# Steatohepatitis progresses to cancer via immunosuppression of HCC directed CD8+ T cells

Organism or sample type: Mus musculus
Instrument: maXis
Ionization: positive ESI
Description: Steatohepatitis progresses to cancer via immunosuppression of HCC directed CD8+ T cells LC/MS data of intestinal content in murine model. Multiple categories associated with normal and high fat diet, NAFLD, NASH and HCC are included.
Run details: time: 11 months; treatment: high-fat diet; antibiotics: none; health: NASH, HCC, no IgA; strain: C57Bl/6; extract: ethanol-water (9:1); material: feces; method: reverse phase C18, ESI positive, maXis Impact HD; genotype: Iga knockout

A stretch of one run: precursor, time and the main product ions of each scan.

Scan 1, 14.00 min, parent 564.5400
[137.135,8%]
[252.270,15%]
[258.154,8%]
[262.256,37%]
[264.268,100%]
[265.271,46%]
[282.281,19%]
[310.315,8%]
[528.516,8%]
[546.523,74%]
[547.528,26%]
[549.538,7%]
[561.323,8%]
[561.476,10%]
[561.741,7%]
[562.362,12%]
[562.511,12%]
[564.547,9%]

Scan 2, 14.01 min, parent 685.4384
[97.059,1%]
[117.046,1%]
[117.086,1%]
[119.086,1%]
[129.039,1%]
[167.079,2%]
[282.281,4%]
[340.187,1%]
[445.350,1%]
[446.365,1%]
[551.299,1%]
[681.556,1%]
[682.196,1%]
[682.561,4%]
[682.671,1%]
[683.554,12%]
[683.613,1%]
[685.439,100%]

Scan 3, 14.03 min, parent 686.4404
[95.897,3%]
[101.071,3%]
[103.039,2%]
[263.161,4%]
[265.171,3%]
[282.280,4%]
[327.252,2%]
[347.341,3%]
[466.084,3%]
[491.444,3%]
[560.502,4%]
[629.530,4%]
[639.129,2%]
[683.422,5%]
[683.549,15%]
[684.418,3%]
[684.552,7%]
[686.441,100%]

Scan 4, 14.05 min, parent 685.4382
[97.102,2%]
[215.145,2%]
[255.150,2%]
[266.281,3%]
[346.191,2%]
[379.316,2%]
[398.355,2%]
[405.219,3%]
[423.773,2%]
[470.442,2%]
[488.042,2%]
[664.620,4%]
[681.552,3%]
[682.071,3%]
[682.469,5%]
[682.551,6%]
[683.557,11%]
[685.436,100%]

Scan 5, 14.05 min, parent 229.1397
[90.971,6%]
[106.970,4%]
[119.974,9%]
[141.984,7%]
[186.977,6%]
[206.033,4%]
[211.117,7%]
[229.142,100%]

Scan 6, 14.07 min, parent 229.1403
[119.972,9%]
[137.981,8%]
[141.982,6%]
[145.956,6%]
[184.894,4%]
[211.128,8%]
[229.142,100%]

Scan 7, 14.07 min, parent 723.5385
[158.107,6%]
[243.084,5%]
[266.273,5%]
[361.273,16%]
[364.257,5%]
[542.488,7%]
[653.524,6%]
[654.525,5%]
[657.477,5%]
[658.493,5%]
[685.437,40%]
[686.434,26%]
[687.458,7%]
[720.465,6%]
[720.531,5%]
[721.487,6%]
[721.595,18%]
[723.538,100%]

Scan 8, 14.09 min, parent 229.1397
[129.969,5%]
[142.985,4%]
[148.087,7%]
[161.014,6%]
[163.961,23%]
[190.116,8%]
[205.002,5%]
[229.141,100%]

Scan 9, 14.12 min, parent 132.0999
[86.094,52%]
[87.097,7%]
[107.009,11%]
[110.012,9%]
[111.021,12%]
[121.965,100%]
[122.971,10%]
[123.958,7%]
[132.100,80%]

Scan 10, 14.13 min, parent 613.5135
[117.093,3%]
[121.098,4%]
[175.114,3%]
[217.156,3%]
[233.230,3%]
[257.225,4%]
[263.240,3%]
[323.203,3%]
[327.280,5%]
[351.277,3%]
[418.378,4%]
[550.049,4%]
[569.507,4%]
[610.492,13%]
[611.324,3%]
[611.503,91%]
[611.929,3%]
[613.517,100%]

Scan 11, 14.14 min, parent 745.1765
[184.074,5%]
[219.099,2%]
[317.055,2%]
[333.062,3%]
[387.215,2%]
[409.277,2%]
[447.290,2%]
[653.311,2%]
[693.345,17%]
[694.350,3%]
[703.460,3%]
[709.383,100%]
[710.384,17%]
[711.371,2%]
[743.195,7%]
[743.527,8%]
[743.586,4%]
[745.180,97%]

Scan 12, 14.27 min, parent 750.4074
[361.269,11%]
[362.279,9%]
[370.250,5%]
[679.539,5%]
[680.552,7%]
[693.350,8%]
[694.334,6%]
[694.369,4%]
[709.310,9%]
[709.379,100%]
[710.382,49%]
[711.373,43%]
[712.392,12%]
[713.376,6%]
[746.519,6%]
[746.863,4%]
[747.502,4%]
[747.565,5%]
